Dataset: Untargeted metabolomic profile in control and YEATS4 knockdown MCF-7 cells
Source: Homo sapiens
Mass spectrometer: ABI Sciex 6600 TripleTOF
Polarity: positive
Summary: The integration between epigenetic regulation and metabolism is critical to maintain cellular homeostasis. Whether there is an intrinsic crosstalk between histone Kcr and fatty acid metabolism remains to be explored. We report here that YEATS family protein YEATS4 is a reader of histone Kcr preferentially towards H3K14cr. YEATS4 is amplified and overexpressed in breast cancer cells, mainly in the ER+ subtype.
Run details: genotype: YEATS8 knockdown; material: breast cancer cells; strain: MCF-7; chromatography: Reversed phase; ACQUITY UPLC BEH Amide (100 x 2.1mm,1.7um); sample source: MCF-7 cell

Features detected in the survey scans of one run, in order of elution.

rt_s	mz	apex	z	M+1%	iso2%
227	328.236	2.4e3	-	-	-
227	187.034	2.0e3	-	-	-
227	98.074	2.0e3	-	-	-
228	152.075	2.7e3	-	-	-
228	253.128	1.9e3	-	-	-
229	555.315	8.7e3	1	27	-
229	573.326	5.2e3	1	24	-
229	210.997	5.1e3	-	-	-
229	399.004	2.5e3	1	15	-
229	455.329	1.7e3	-	-	-
230	326.158	2.7e3	-	-	-
230	505.005	1.8e3	1	20	-
230	553.299	2.0e3	1	36	-
230	571.310	1.5e3	-	-	-
231	197.135	3.0e3	-	-	-
231	368.992	2.6e3	1	12	-
231	474.993	2.2e3	-	-	-
232	286.986	1.5e4	1	8	-
232	104.110	1.0e4	-	-	-
232	180.985	2.9e3	-	-	-
232	444.981	2.7e3	1	15	-
232	125.029	2.1e3	-	-	-
232	102.971	2.0e3	-	-	-
233	118.089	4.2e3	-	-	-
233	159.002	3.7e3	-	-	-
233	214.961	3.4e3	-	-	-
233	251.052	3.2e3	-	-	-
233	338.981	2.9e3	1	10	-
233	414.970	2.7e3	-	-	-
233	216.113	2.4e3	-	-	-
233	226.091	1.9e3	-	-	-
235	391.108	1.1e4	-	-	-
235	102.049	1.1e4	-	-	-
235	191.091	8.8e3	-	-	-
235	291.081	7.8e3	1	15	-
235	353.148	7.5e3	1	33	-
235	286.584	6.8e3	-	-	-
235	388.102	6.1e3	-	-	-
235	583.681	5.5e3	2	62	-
235	407.607	5.4e3	-	-	-
235	266.086	5.3e3	-	-	-
235	470.643	4.7e3	-	-	-
235	564.174	4.6e3	-	-	-
235	737.249	4.6e3	-	-	-
235	721.271	4.4e3	1	52	-
235	556.186	4.3e3	-	-	-
235	413.172	4.2e3	-	-	-
235	591.667	4.0e3	-	-	-
235	252.179	3.3e3	-	-	-
235	553.186	3.2e3	-	-	-
235	175.124	3.1e3	-	-	-
235	373.120	3.1e3	-	-	-
235	575.695	2.4e3	-	-	-
235	210.058	2.2e3	-	-	-
235	220.116	2.1e3	-	-	-
235	375.132	2.1e3	-	-	-
235	940.283	1.8e3	1	57	-
235	782.264	1.8e3	-	-	-
236	573.223	1.5e4	1	44	-
236	91.056	1.4e4	1	9	-
236	170.065	1.4e4	-	-	-
236	248.086	1.3e4	1	24	13
236	93.072	1.0e4	-	-	-
236	227.086	1.0e4	-	-	-
236	245.067	9.7e3	1	25	-
236	518.234	8.5e3	-	-	-
236	307.157	7.7e3	-	-	-
236	119.076	7.2e3	-	-	-
236	119.723	6.9e3	-	-	-
236	387.099	6.9e3	-	-	-
236	557.244	6.5e3	-	-	-
236	595.200	4.7e3	-	-	-
236	389.099	4.4e3	-	-	-
236	490.149	4.3e3	-	-	-
236	572.693	3.9e3	-	-	-
236	634.216	3.9e3	-	-	-
236	603.191	3.7e3	-	-	-
236	148.079	3.6e3	-	-	-
236	105.072	3.4e3	-	-	-
236	501.670	3.2e3	-	-	-
236	426.114	3.1e3	-	-	-
236	218.098	2.9e3	-	-	-
236	165.587	2.9e3	-	-	-
236	482.662	2.6e3	-	-	-
236	451.121	2.5e3	-	-	-
236	219.084	2.4e3	-	-	-
236	521.174	2.4e3	-	-	-
236	614.705	2.3e3	-	-	-
236	520.231	2.2e3	-	-	-
236	761.285	2.1e3	-	-	-
236	431.281	2.0e3	-	-	-
236	616.207	1.8e3	-	-	-
236	806.747	1.7e3	-	-	-
236	552.188	1.7e3	-	-	-
236	755.229	1.7e3	-	-	-
236	979.298	1.6e3	-	-	-
236	447.152	1.4e4	1	28	-
236	117.060	8.6e3	-	-	-
236	650.186	7.4e3	-	-	-
236	130.068	7.1e3	-	-	-
236	430.121	6.3e3	-	-	-
236	689.199	6.0e3	1	51	-
236	392.161	5.5e3	-	-	-
236	306.089	5.2e3	-	-	-
236	115.057	4.7e3	-	-	-
236	143.077	4.4e3	-	-	-
236	427.116	3.0e3	-	-	-
236	89.041	1.9e3	-	-	-
236	798.250	1.8e3	-	-	-
237	243.054	1.5e4	-	-	-
237	303.075	1.5e4	1	15	-
237	85.030	9.4e3	-	-	-
237	287.099	4.2e3	-	-	-
237	529.163	2.0e3	-	-	-
237	325.597	1.9e3	-	-	-
237	208.033	1.6e3	-	-	-
238	231.457	1.3e4	-	-	-
238	195.069	7.9e3	-	-	-
238	330.136	7.6e3	1	24	-
238	467.099	7.1e3	-	-	-
238	392.048	4.6e3	-	-	-
238	294.076	3.5e3	-	-	-
238	262.084	3.4e3	-	-	-
238	346.060	3.3e3	-	-	-
238	229.089	3.0e3	-	-	-
238	316.058	2.7e3	-	-	-
238	412.132	2.0e3	-	-	-
238	435.196	2.0e3	-	-	-
238	425.092	1.6e3	-	-	-
238	286.046	7.0e3	-	-	-
238	395.127	4.1e3	-	-	-
238	401.049	3.8e3	-	-	-
238	506.112	2.8e3	-	-	-
238	320.026	2.5e3	-	-	-
238	325.061	2.2e3	-	-	-
238	497.109	1.6e3	-	-	-
238	347.060	1.6e3	-	-	-
239	362.036	1.0e4	1	22	-
239	240.994	7.8e3	1	20	-
239	274.984	3.7e3	-	-	-
239	270.069	2.0e3	-	-	-
239	271.009	1.9e3	-	-	-
239	210.055	1.8e3	-	-	-
240	286.986	6.9e3	-	-	-
240	214.962	4.8e3	-	-	-
240	338.980	3.9e3	-	-	-
240	180.985	3.3e3	-	-	-
240	298.003	2.0e3	-	-	-
240	684.230	1.5e3	-	-	-
240	414.971	4.5e3	-	-	-
240	374.117	2.6e3	-	-	-
240	145.081	1.8e3	-	-	-
241	252.180	3.0e3	-	-	-
241	126.026	2.2e3	-	-	-
241	104.109	6.5e3	-	-	-
241	252.598	5.8e3	-	-	-
241	276.059	2.0e3	-	-	-
241	538.180	1.8e3	-	-	-
241	238.102	1.7e3	-	-	-
242	318.148	5.2e3	-	-	-
242	175.124	3.7e3	-	-	-
242	402.671	2.9e3	-	-	-
242	479.209	2.6e3	2	55	-
242	286.178	2.5e3	-	-	-
242	505.192	2.4e3	1	28	-
242	471.716	2.3e3	-	-	-
242	283.139	2.3e3	-	-	-
242	110.074	2.2e3	-	-	-
242	543.201	2.1e3	-	-	-
242	450.260	1.9e3	-	-	-
242	353.205	1.9e3	-	-	-
242	227.616	1.6e3	-	-	-
242	312.641	1.5e3	-	-	-
243	214.100	1.4e4	1	21	20
243	304.174	1.4e4	-	-	-
243	260.063	1.4e4	1	11	8
243	361.178	1.4e4	1	22	-
243	320.129	1.0e4	-	-	-
243	174.045	1.0e4	-	-	-
243	416.277	1.0e4	1	35	16
243	342.182	9.9e3	-	-	-
243	345.200	9.5e3	1	25	-
243	301.655	7.8e3	-	-	-
243	293.166	7.2e3	2	43	-
243	385.679	6.3e3	-	-	-
243	186.082	5.3e3	-	-	-
243	527.190	5.3e3	-	-	-
243	377.158	5.0e3	-	-	-
243	302.664	4.8e3	-	-	-
243	377.690	4.8e3	2	48	-
243	244.609	4.0e3	-	-	-
243	462.213	3.8e3	1	33	-
243	585.325	3.7e3	1	39	-
243	305.148	3.6e3	-	-	-
243	410.070	3.6e3	-	-	-
243	359.200	3.4e3	-	-	-
243	454.225	3.3e3	-	-	-
243	473.221	3.1e3	-	-	-
243	514.248	2.8e3	1	39	22
243	461.682	2.7e3	-	-	-
243	770.351	2.4e3	1	41	-
243	348.064	2.4e3	-	-	-
243	426.044	2.3e3	-	-	-
243	488.213	2.2e3	-	-	-
243	470.705	2.2e3	-	-	-
243	168.071	2.1e3	-	-	-
243	530.226	2.0e3	-	-	-
243	623.286	2.0e3	1	46	-
243	394.683	1.9e3	2	64	-
243	321.638	1.9e3	-	-	-
243	466.238	1.9e3	1	28	-
243	151.080	1.8e3	-	-	-
243	463.724	1.7e3	-	-	-
243	433.258	1.7e3	-	-	-
243	387.191	1.6e3	-	-	-
243	601.302	1.6e3	-	-	-
243	619.311	1.5e3	-	-	-
244	605.171	1.2e4	1	24	12
244	453.158	7.2e3	-	-	-
244	138.059	4.2e3	-	-	-
244	229.093	2.8e3	-	-	-
244	130.101	2.8e3	-	-	-
244	237.113	2.8e3	-	-	-
244	567.215	2.1e3	-	-	-
244	234.071	1.8e3	-	-	-
244	338.158	1.8e3	-	-	-
244	70.067	1.7e3	-	-	-
245	382.081	6.5e3	-	-	-
245	423.173	2.2e3	1	38	-
245	284.590	2.2e3	-	-	-
245	357.123	3.3e3	-	-	-
245	298.001	2.5e3	-	-	-
246	312.072	3.3e3	-	-	-
246	433.112	2.9e3	-	-	-
246	358.061	1.7e3	-	-	-
246	486.045	1.7e3	-	-	-
246	329.053	1.6e3	-	-	-
246	236.082	1.6e3	-	-	-
247	180.984	2.6e3	-	-	-
247	139.101	2.3e3	-	-	-
248	159.117	8.0e3	-	-	-
248	104.060	2.0e3	-	-	-
249	219.141	4.3e3	-	-	-
249	245.069	2.3e3	-	-	-
249	246.103	1.8e3	-	-	-
250	204.040	7.2e3	-	-	-
250	136.065	5.0e3	-	-	-
250	229.162	4.4e3	-	-	-
250	303.076	1.7e3	-	-	-
250	275.119	1.7e3	-	-	-
250	117.051	1.6e3	-	-	-
251	223.116	1.5e4	1	22	-
251	214.961	4.4e3	1	7	-
251	286.045	3.8e3	-	-	-
251	362.035	3.3e3	1	21	-
251	495.258	1.5e3	-	-	-
251	240.996	6.9e3	-	-	-
251	307.134	6.7e3	-	-	-
251	338.980	3.0e3	-	-	-
251	414.970	2.8e3	-	-	-
251	317.115	2.0e3	-	-	-
253	270.213	5.9e3	-	-	-
253	323.137	1.1e4	-	-	-
253	399.127	9.1e3	1	18	-
253	207.213	9.1e3	-	-	-
253	385.678	7.0e3	-	-	-
253	504.190	5.6e3	1	31	-
253	60.082	4.5e3	-	-	-
253	318.147	3.9e3	2	34	-
253	514.247	3.3e3	-	-	-
253	383.149	3.3e3	1	31	-
253	244.611	2.9e3	-	-	-
253	487.195	2.7e3	2	74	-
253	402.672	2.6e3	-	-	-
253	470.705	2.5e3	-	-	-
253	479.209	2.3e3	2	67	-
253	234.071	2.3e3	-	-	-
253	450.262	2.2e3	-	-	-
253	366.705	2.1e3	-	-	-
253	337.623	2.0e3	-	-	-
253	98.074	1.9e3	-	-	-
253	466.240	1.9e3	1	27	-
254	361.178	1.4e4	1	19	-
254	235.605	1.4e4	2	39	-
254	416.277	1.1e4	-	-	-
254	285.175	9.4e3	1	24	-
254	320.129	9.0e3	2	32	-
254	432.256	8.3e3	1	29	-
254	231.082	8.1e3	-	-	-
254	293.165	7.8e3	2	27	-
254	462.216	7.6e3	-	-	-
254	342.182	7.5e3	1	19	-
254	345.200	7.4e3	1	20	12
254	103.798	5.7e3	-	-	-
254	247.211	4.5e3	-	-	-
254	585.323	3.9e3	-	-	-
254	454.227	3.7e3	1	28	16
254	215.103	3.5e3	-	-	-
254	228.099	3.4e3	-	-	-
254	359.199	3.2e3	1	26	-
254	770.349	2.7e3	-	-	-
254	623.286	2.6e3	1	43	-
254	451.229	2.6e3	-	-	-
254	530.226	2.5e3	-	-	-
254	378.192	2.5e3	-	-	-
254	369.101	2.4e3	-	-	-
254	601.307	2.4e3	-	-	-
254	394.684	2.2e3	-	-	-
254	488.212	2.0e3	-	-	-
254	350.125	2.0e3	-	-	-
254	455.221	1.9e3	1	32	-
254	227.615	1.9e3	-	-	-
254	271.143	1.5e3	-	-	-
254	620.281	1.5e3	-	-	-
255	305.147	3.4e3	-	-	-
255	389.174	8.1e3	-	-	-
255	558.224	7.5e3	1	24	-
255	216.061	5.7e3	-	-	-
255	373.197	3.8e3	-	-	-
255	364.141	3.6e3	2	30	-
255	257.156	3.6e3	-	-	-
255	279.615	2.4e3	-	-	-
255	542.244	2.3e3	-	-	-
255	356.151	2.2e3	-	-	-
256	477.193	8.3e3	-	-	-
256	184.102	7.6e3	-	-	-
256	497.243	4.1e3	-	-	-
256	90.057	2.7e3	-	-	-
256	299.102	2.4e3	-	-	-
256	646.247	2.1e3	-	-	-
256	592.209	1.9e3	-	-	-
256	276.086	1.8e3	-	-	-
256	423.159	1.5e3	-	-	-
256	375.156	1.5e3	-	-	-
257	417.137	1.7e3	-	-	-
257	312.072	7.5e3	-	-	-
257	148.118	4.2e3	-	-	-
257	88.078	1.5e3	-	-	-
258	204.040	6.3e3	-	-	-
258	286.038	5.7e3	-	-	-
258	362.038	3.5e3	-	-	-
258	141.044	3.1e3	-	-	-
258	265.066	2.3e3	-	-	-
258	229.093	2.2e3	-	-	-
258	284.592	1.8e3	-	-	-
259	338.980	3.8e3	-	-	-
259	249.053	3.2e3	-	-	-
259	433.112	3.1e3	1	32	-
259	346.061	2.1e3	-	-	-
259	178.091	1.9e3	-	-	-
259	239.110	1.8e3	-	-	-
259	388.074	1.5e3	-	-	-
259	557.122	1.5e3	-	-	-
259	252.061	1.1e4	-	-	-
259	357.119	3.7e3	-	-	-
259	329.053	2.1e3	-	-	-
259	331.132	2.0e3	-	-	-
259	111.007	2.0e3	-	-	-
260	240.129	9.5e3	-	-	-
260	217.486	7.3e3	-	-	-
260	315.185	4.5e3	-	-	-
260	300.139	4.0e3	-	-	-
260	236.083	2.1e3	-	-	-
260	387.197	1.5e3	-	-	-
261	144.106	7.4e3	-	-	-
261	142.039	2.2e3	-	-	-
261	472.182	1.9e3	-	-	-
261	417.082	7.9e3	-	-	-
261	253.563	6.5e3	-	-	-
261	303.133	6.1e3	1	20	-
261	246.055	4.8e3	-	-	-
261	206.023	4.7e3	-	-	-
261	488.161	4.3e3	-	-	-
261	540.105	3.9e3	-	-	-
261	303.994	3.9e3	-	-	-
261	356.048	3.8e3	-	-	-
261	522.146	3.5e3	-	-	-
261	375.076	3.2e3	-	-	-
261	401.106	2.8e3	-	-	-
261	355.079	2.5e3	-	-	-
261	421.590	2.3e3	-	-	-
261	338.586	2.1e3	-	-	-
261	175.125	2.1e3	-	-	-
261	550.163	1.9e3	-	-	-
261	452.192	1.8e3	-	-	-
262	229.040	1.4e4	-	-	-
262	353.097	1.2e4	1	23	-
262	346.007	1.2e4	-	-	-
262	232.057	1.1e4	1	24	-
262	524.076	9.1e3	1	31	-
262	102.058	9.0e3	-	-	-
262	270.019	8.0e3	-	-	-
262	359.053	6.8e3	-	-	-
262	321.089	6.0e3	-	-	-
262	435.041	5.7e3	-	-	-
262	341.096	4.5e3	-	-	-
262	262.542	3.5e3	-	-	-
262	322.067	3.4e3	-	-	-
262	419.059	3.3e3	-	-	-
262	201.166	3.2e3	-	-	-
